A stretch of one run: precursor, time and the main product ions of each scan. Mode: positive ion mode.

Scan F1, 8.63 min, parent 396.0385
107.060  24
115.016  31
124.955  21
134.083  10
147.969  18
151.035  10
258.049  14
275.148  29
300.361  5
323.994  21
338.154  22
338.267  39
339.835  4
342.223  24
345.998  28
376.233  21
377.263  10
379.062  17
379.305  100
380.048  9
380.308  27
391.174  32
394.099  18

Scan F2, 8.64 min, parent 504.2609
103.034  100
105.072  15
112.100  10
131.067  10
133.080  12
164.994  10
277.026  10
282.078  9
302.024  18
303.006  9
309.056  13
323.305  9
329.246  12
339.198  20
343.099  10
367.172  9
368.232  11
371.287  12
396.230  10
428.912  13
429.189  14
438.946  10
441.218  12
470.250  11
487.252  39
487.450  9
488.108  11
502.101  10

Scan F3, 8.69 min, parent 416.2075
91.050  10
103.037  100
104.039  13
108.051  11
119.064  12
124.081  10
131.064  10
147.072  12
147.852  8
264.248  12
285.005  8
287.015  10
295.173  19
297.159  12
299.195  10
315.129  13
318.974  8
323.163  46
329.161  13
341.172  11
353.178  32
354.193  11
380.252  14
398.376  8
399.177  13
401.212  32
412.965  10
414.302  9

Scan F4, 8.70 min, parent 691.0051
125.001  17
125.075  16
154.930  16
259.018  18
270.943  17
276.000  20
300.992  18
301.124  19
346.010  25
347.017  18
395.244  15
405.955  16
412.010  16
460.133  19
467.213  16
487.164  17
489.018  17
534.179  17
537.208  16
545.006  16
603.026  20
604.047  16
605.646  19
609.002  23
616.113  17
647.019  100
649.011  20
675.470  16

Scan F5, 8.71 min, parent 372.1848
103.040  100
103.884  5
108.103  13
111.056  6
119.063  5
121.086  13
131.113  12
133.092  23
134.124  5
136.042  19
151.042  9
261.092  15
279.146  24
289.114  10
292.198  14
299.133  9
309.148  10
309.750  6
310.733  6
311.207  17
326.074  12
327.101  13
352.168  15
355.183  15
355.886  7
370.016  7
370.298  75
370.420  12

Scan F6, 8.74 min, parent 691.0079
109.101  16
112.106  15
113.101  16
304.003  15
307.966  17
315.134  15
326.259  15
344.011  16
346.000  100
347.016  42
349.203  17
368.010  17
368.091  19
368.185  20
436.083  19
447.127  20
483.212  18
483.337  17
541.005  23
564.928  16
570.948  16
585.023  23
599.228  19
604.050  17
635.002  16
646.187  26
647.013  37
648.044  21

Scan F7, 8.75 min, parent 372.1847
102.974  7
103.038  100
105.042  30
109.108  16
133.076  22
134.087  12
277.771  6
279.143  69
308.935  7
309.167  29
310.160  15
311.030  11
311.932  5
312.132  15
312.266  5
312.967  4
317.237  13
321.244  8
336.362  5
337.216  16
355.011  49
355.136  30
369.399  7
370.296  83

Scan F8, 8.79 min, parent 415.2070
91.052  9
96.074  5
103.042  41
105.072  9
107.087  20
108.059  8
111.041  5
112.036  5
115.049  7
118.970  6
119.082  100
120.081  20
126.004  4
270.184  6
281.135  7
292.092  5
292.185  5
295.192  6
297.216  6
337.230  7
341.178  5
346.003  9
353.169  13
357.032  7
368.102  5
388.010  4
399.172  4
399.271  4

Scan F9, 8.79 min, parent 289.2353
128.017  88
149.025  100
261.040  37
273.164  86
287.074  84

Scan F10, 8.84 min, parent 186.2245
109.115  3
128.139  7
129.142  10
130.155  100
130.914  4
131.156  5
166.893  1
186.226  33

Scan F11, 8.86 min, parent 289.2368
106.081  93
111.039  69
135.085  100
262.091  60
287.096  57

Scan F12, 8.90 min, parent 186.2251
63.050  12
107.103  15
117.953  16
130.161  100
131.157  30
145.167  2

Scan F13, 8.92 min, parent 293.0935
86.055  39
114.054  27
115.961  100
132.060  51
132.968  31
133.059  12
133.974  34
160.061  5
273.036  29

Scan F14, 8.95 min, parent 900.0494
126.086  28
130.046  35
316.231  28
340.085  26
366.031  28
370.030  54
396.047  100
397.051  64
398.027  89
403.001  28
415.956  35
459.357  37
472.903  33
498.970  34
536.106  28
555.042  79
556.056  35
594.251  31
638.098  31
696.988  31
698.924  27
716.913  27
723.916  33
727.047  36
743.052  46
744.025  34
766.898  31
805.129  29

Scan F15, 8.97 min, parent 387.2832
97.065  100
101.059  33
107.042  34
107.976  19
109.061  74
112.107  36
119.067  25
142.165  23
147.022  17
155.941  25
264.984  32
273.951  23
282.963  26
297.223  38
300.011  28
302.029  40
302.125  33
324.002  92
325.018  49
325.765  22
325.865  30
327.240  43
333.049  26
338.264  34
342.952  28
357.164  26
368.002  36
385.317  26

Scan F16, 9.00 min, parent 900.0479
112.026  25
123.094  16
125.001  36
303.026  20
321.039  22
322.026  15
324.001  19
325.082  15
354.056  23
358.939  17
364.958  15
384.922  19
396.041  100
397.037  16
398.031  49
399.043  25
406.086  15
450.949  32
555.059  42
556.881  17
557.064  34
559.043  17
590.164  32
625.292  19
714.051  16
741.040  22
742.015  21
866.141  22

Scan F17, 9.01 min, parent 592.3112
103.042  87
104.034  39
116.988  26
315.122  30
367.187  36
367.978  30
368.204  26
390.009  76
391.021  55
399.319  34
402.963  25
404.147  27
411.176  28
413.064  26
430.222  28
433.990  27
434.147  38
453.257  49
462.254  32
469.251  33
472.304  32
505.065  32
513.000  32
529.276  63
530.264  32
531.392  37
575.300  100
592.319  90

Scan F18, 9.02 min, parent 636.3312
101.055  29
103.027  36
104.075  33
132.061  55
277.039  28
285.242  30
293.106  100
301.030  24
330.936  31
345.995  25
347.007  28
352.047  24
367.990  29
368.912  26
383.243  25
423.355  25
477.041  30
491.041  24
495.351  24
499.103  25
499.255  24
518.283  27
549.059  25
573.305  52
613.865  25
619.331  84
620.311  39
624.997  36

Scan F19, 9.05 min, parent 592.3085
99.072  26
103.036  100
278.995  19
297.170  19
325.912  18
384.080  19
385.203  41
390.000  56
397.346  18
397.771  28
414.320  23
415.304  19
418.035  18
427.054  22
432.992  17
441.298  17
443.248  18
455.231  19
472.906  17
488.950  25
504.879  19
521.198  21
529.278  21
552.278  21
553.902  17
562.921  19
575.288  99
590.581  19

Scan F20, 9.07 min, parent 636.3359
103.074  15
104.041  15
104.111  20
132.061  21
160.061  15
279.013  19
279.131  33
289.162  14
293.096  99
301.997  13
303.222  15
346.000  16
348.008  19
367.993  22
369.284  17
397.057  19
409.936  13
441.240  18
499.218  18
512.880  13
515.323  13
542.325  13
574.940  14
590.917  16
601.238  18
619.335  21
620.307  13
636.337  100

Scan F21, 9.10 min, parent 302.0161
111.087  12
133.947  29
148.098  10
151.163  16
239.124  24
255.284  25
260.016  23
266.292  15
283.110  38
283.290  34
284.290  100
300.148  21
300.283  10

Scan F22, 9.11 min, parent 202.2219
96.935  15
100.109  67
102.090  15
132.952  10
142.157  100
146.156  13

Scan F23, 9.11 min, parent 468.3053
93.070  13
104.103  100
121.032  16
125.001  25
127.027  14
128.031  15
133.108  15
241.074  12
256.217  24
273.221  18
278.134  14
324.009  14
325.051  17
331.997  13
337.240  13
343.986  11
355.201  13
368.984  16
391.073  17
395.286  13
399.964  14
412.277  13
413.299  15
424.053  19
432.335  15
451.283  11
466.201  84
466.340  16

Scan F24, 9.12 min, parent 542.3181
95.077  19
104.105  100
112.094  12
120.083  12
124.995  29
286.340  21
295.976  15
302.009  12
316.086  14
336.024  11
339.972  14
346.006  16
347.035  13
350.046  12
352.001  19
356.030  12
393.941  12
408.050  16
409.315  17
426.075  13
430.984  13
434.067  16
453.947  16
482.206  14
494.067  24
511.282  13
524.320  15
524.467  15

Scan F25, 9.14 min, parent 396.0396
95.049  42
98.985  29
125.004  12
130.156  20
141.086  15
259.995  37
292.187  23
299.141  27
302.010  18
336.858  15
347.128  31
360.172  21
361.325  20
379.305  100
379.735  7
380.310  47
394.135  22
394.326  26

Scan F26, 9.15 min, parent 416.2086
99.038  13
103.038  100
104.051  13
107.087  13
115.053  13
119.084  28
121.083  13
124.998  21
135.084  16
268.068  11
279.153  39
281.219  12
285.000  15
295.235  17
300.158  13
303.205  12
303.825  10
311.044  11
313.187  11
333.101  17
334.316  11
347.284  12
353.060  10
353.882  12
361.057  10
362.074  18
374.895  11
416.204  11

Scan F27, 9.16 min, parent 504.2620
91.049  32
97.073  18
103.038  100
105.084  22
133.088  23
145.105  18
279.748  19
280.148  16
289.138  20
303.030  22
321.165  24
321.263  17
327.095  25
339.286  19
341.188  18
344.014  20
355.148  21
361.275  70
362.276  69
368.199  20
369.123  18
374.035  18
385.220  32
414.940  19
441.230  35
442.232  22
487.250  45
504.255  45

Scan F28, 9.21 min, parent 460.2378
99.082  12
103.038  100
104.040  16
107.065  9
116.951  8
119.065  10
124.999  9
138.003  9
142.977  9
171.997  18
298.161  14
302.002  27
320.794  7
322.009  9
323.207  8
339.206  12
346.010  53
363.976  10
387.193  9
391.176  10
395.359  11
397.210  14
397.307  7
398.232  13
409.152  8
425.262  11
443.221  8
458.355  9

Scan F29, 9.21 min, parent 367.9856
119.083  11
170.946  9
238.017  4
260.073  14
264.983  100
265.994  8
269.990  5
280.008  46
282.934  5
285.008  3
295.185  10
305.217  7
318.300  7
320.192  2
323.995  89
324.192  8
324.889  2
325.009  12
325.129  3
331.095  7
332.236  6
341.999  8
349.086  5
365.722  2
366.179  13
366.373  3

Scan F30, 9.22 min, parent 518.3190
98.978  18
99.093  18
104.105  48
109.119  12
124.995  25
146.042  13
249.274  9
266.145  11
277.049  11
299.088  8
302.010  12
303.018  10
307.227  9
309.272  12
324.066  9
324.133  9
342.103  10
346.009  23
396.932  11
417.950  8
426.926  8
499.055  9
499.136  9
501.302  13
502.374  8
503.278  9
516.275  9
518.327  100

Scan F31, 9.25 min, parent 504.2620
103.036  58
111.075  9
133.026  7
251.826  8
269.244  14
270.229  5
276.904  9
279.151  10
286.319  6
326.804  7
327.061  5
329.079  7
330.280  17
342.114  9
346.002  7
360.405  6
361.275  100
362.266  29
363.290  7
363.424  7
367.219  6
429.218  7
440.188  7
441.245  14
442.236  8
459.223  5
477.103  7
487.231  25

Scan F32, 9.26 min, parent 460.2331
103.035  100
110.069  14
125.001  27
140.010  17
147.100  15
149.124  19
258.043  11
270.189  14
295.196  15
302.008  19
313.166  12
324.200  14
339.197  16
343.992  11
345.997  45
347.012  40
352.045  18
367.208  17
380.098  12
388.237  13
397.218  36
403.009  12
409.138  18
410.033  12
416.171  12
443.200  51
444.218  20
458.353  14

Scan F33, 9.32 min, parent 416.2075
97.990  14
103.037  100
131.068  14
156.090  9
241.046  13
261.065  16
277.061  11
277.914  10
292.089  19
292.198  16
295.174  14
317.282  12
321.261  15
322.009  13
323.282  18
324.032  11
326.265  8
328.085  13
333.194  8
341.190  29
344.875  10
345.997  22
371.318  8
399.188  12
399.326  15
400.216  9
403.141  13
416.211  7

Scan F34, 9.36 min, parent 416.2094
98.010  13
99.041  9
101.047  12
103.036  100
107.091  34
121.124  13
125.000  24
126.019  11
127.014  16
133.068  12
258.027  11
270.159  17
283.043  9
295.153  10
296.308  12
297.159  11
310.045  10
313.171  11
314.212  11
323.165  12
323.342  17
325.845  13
341.180  10
353.181  25
370.267  11
383.269  12
399.306  13
400.189  14

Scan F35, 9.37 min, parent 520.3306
97.072  10
98.975  19
104.103  26
125.000  49
143.016  8
184.066  7
274.043  8
299.818  7
302.013  6
324.068  13
337.261  8
341.986  6
345.190  7
346.014  7
360.182  9
369.097  6
404.888  7
425.408  8
432.939  10
467.160  8
481.237  7
491.855  8
502.326  11
503.312  10
504.882  7
518.107  18
518.327  8
520.336  100

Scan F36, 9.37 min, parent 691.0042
97.065  19
112.090  30
123.089  24
184.143  15
267.044  13
324.027  14
328.051  15
346.064  28
347.015  22
360.334  17
385.333  18
392.174  15
401.491  14
432.208  13
463.290  13
486.187  15
530.306  14
532.466  17
573.034  12
576.132  17
577.053  16
595.503  15
603.028  26
604.008  16
608.989  15
632.297  17
647.010  100
647.992  18

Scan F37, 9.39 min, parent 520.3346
98.974  7
104.105  22
105.077  7
122.049  6
125.000  72
132.007  6
184.076  33
185.070  6
288.090  5
324.055  11
330.199  5
337.263  5
344.232  6
346.023  7
352.945  7
396.025  5
404.850  5
429.941  7
430.139  5
431.932  9
458.985  7
481.214  5
502.329  13
503.322  10
518.100  6
518.311  9
518.544  7
520.342  100

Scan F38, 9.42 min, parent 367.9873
92.050  20
98.995  21
138.009  16
155.073  26
251.973  15
264.989  54
265.285  5
266.046  20
266.307  11
266.988  21
270.062  17
280.011  43
281.985  25
292.827  15
295.957  11
313.120  18
313.213  7
321.993  17
323.853  8
324.012  100
324.154  28
325.002  35
330.162  9
330.973  12
350.068  19
351.229  12

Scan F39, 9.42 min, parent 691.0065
112.094  22
150.102  26
300.999  28
305.046  20
307.057  24
344.057  21
345.996  55
354.111  21
375.992  24
387.029  20
389.965  28
396.037  20
400.065  53
412.944  29
463.037  22
464.310  27
497.190  27
507.145  22
514.331  22
523.331  27
531.984  22
574.223  24
645.011  23
647.015  100
649.008  35
673.215  21
688.330  21
689.347  23

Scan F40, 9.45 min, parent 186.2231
113.056  17
128.040  6
129.146  14
130.076  2
130.155  100
131.161  11
131.876  3

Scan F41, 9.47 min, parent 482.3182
104.105  24
108.086  7
109.081  6
112.093  5
119.079  5
124.997  17
126.059  7
130.153  5
270.128  4
294.219  5
294.996  3
297.199  5
301.135  6
324.088  5
338.272  7
355.060  5
361.944  4
371.109  4
380.258  5
383.956  6
400.239  5
401.335  4
407.999  5
411.057  4
445.286  6
464.310  11
466.317  4
482.320  100

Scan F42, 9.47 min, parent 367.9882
95.083  18
99.090  14
109.060  18
112.930  16
126.001  20
238.986  18
264.990  100
277.992  14
280.016  51
282.987  15
294.259  18
303.015  20
305.221  18
321.999  13
323.793  6
324.009  72
325.014  26
326.024  11
332.209  8
333.373  4
337.873  9
352.830  7

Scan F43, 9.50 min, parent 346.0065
95.055  4
97.071  25
99.083  6
99.939  6
100.952  5
111.101  15
112.096  62
112.986  5
113.102  9
116.985  14
124.077  5
138.006  5
146.967  4
157.007  6
171.018  5
255.065  5
258.031  28
259.030  8
295.205  5
296.265  5
302.021  100
303.022  23
303.143  6
304.016  5
306.894  6
326.237  4
334.801  4
346.009  10

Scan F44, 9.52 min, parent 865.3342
184.051  12
298.011  14
302.041  13
324.921  11
346.005  15
361.307  10
371.137  21
389.999  13
433.939  10
454.306  14
468.010  11
469.182  10
502.312  19
503.433  13
518.617  10
520.360  63
521.351  100
522.338  29
526.319  11
556.292  13
558.302  18
558.914  13
567.140  12
583.296  17
623.509  15
637.080  13
670.167  15
849.331  16

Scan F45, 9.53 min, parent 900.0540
277.035  25
282.970  18
321.029  17
346.017  21
353.065  20
396.045  27
396.144  18
398.037  42
410.143  29
423.041  16
431.247  21
468.924  18
498.049  22
520.333  100
542.325  23
543.335  21
555.060  27
556.050  26
558.070  19
562.057  23
624.196  19
629.961  18
647.122  20
699.054  24
741.183  18
742.057  25
784.918  17
845.273  17

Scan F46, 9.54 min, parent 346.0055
97.072  16
99.092  14
100.095  5
101.961  6
104.068  6
111.088  12
112.102  61
116.945  5
117.953  7
118.945  7
119.970  6
125.966  5
130.967  7
140.071  5
140.988  7
145.989  5
155.032  5
172.004  5
197.002  8
258.032  15
271.004  7
281.234  5
294.257  6
300.015  14
302.019  100
303.016  29
327.078  9
346.004  25

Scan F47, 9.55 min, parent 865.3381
104.102  26
105.105  15
315.931  7
337.272  8
348.181  10
353.012  8
374.037  7
413.206  7
436.199  7
474.345  7
483.261  10
503.318  21
504.288  8
520.343  32
521.341  100
522.311  10
531.347  7
543.314  9
544.336  12
545.333  8
577.031  10
578.042  8
594.474  9
599.456  7
608.130  9
703.931  7
837.268  8
849.292  8

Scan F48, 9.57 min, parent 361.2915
95.963  2
97.070  4
99.087  7
99.959  5
102.066  4
102.965  2
103.070  2
111.092  4
112.096  18
113.112  3
115.978  3
127.994  3
143.076  4
145.116  2
157.007  3
258.023  6
261.007  3
289.127  3
300.021  4
301.021  2
302.016  100
303.025  10
311.208  2
327.265  5
329.143  3
344.022  5
346.013  42
347.073  2

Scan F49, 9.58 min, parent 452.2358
97.068  5
98.979  5
104.105  31
105.107  6
125.005  6
125.141  6
146.098  6
147.110  4
228.116  4
269.167  4
271.125  5
274.972  6
276.182  6
289.221  4
306.077  5
310.935  8
313.273  100
314.278  17
345.997  10
370.037  6
375.241  7
384.164  4
391.888  4
392.233  5
427.306  7
433.306  7
434.290  8
450.373  15

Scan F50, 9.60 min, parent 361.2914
97.069  3
99.085  8
99.936  2
111.091  9
111.940  2
112.095  12
113.099  10
123.952  3
184.993  2
243.026  3
258.032  14
259.017  2
280.228  3
291.110  4
299.748  3
300.026  7
302.017  100
303.016  7
304.022  3
308.905  2
316.111  2
327.275  8
333.917  2
343.053  3
344.008  5
346.009  50
347.016  4
352.421  3

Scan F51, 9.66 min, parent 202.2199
59.908  8
100.110  76
101.108  26
103.092  21
104.041  18
142.157  100
143.165  29
157.133  3

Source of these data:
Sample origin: Homo sapiens
Acquired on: micrOTOF-Q II
Study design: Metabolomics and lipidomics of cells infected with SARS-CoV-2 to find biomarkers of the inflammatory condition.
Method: HPLC-MS, micrOTOF-Q II
Dataset: Study on the metabolomics and lipidomics approach of cells infected by SARS-CoV-2 virus (Brazil)
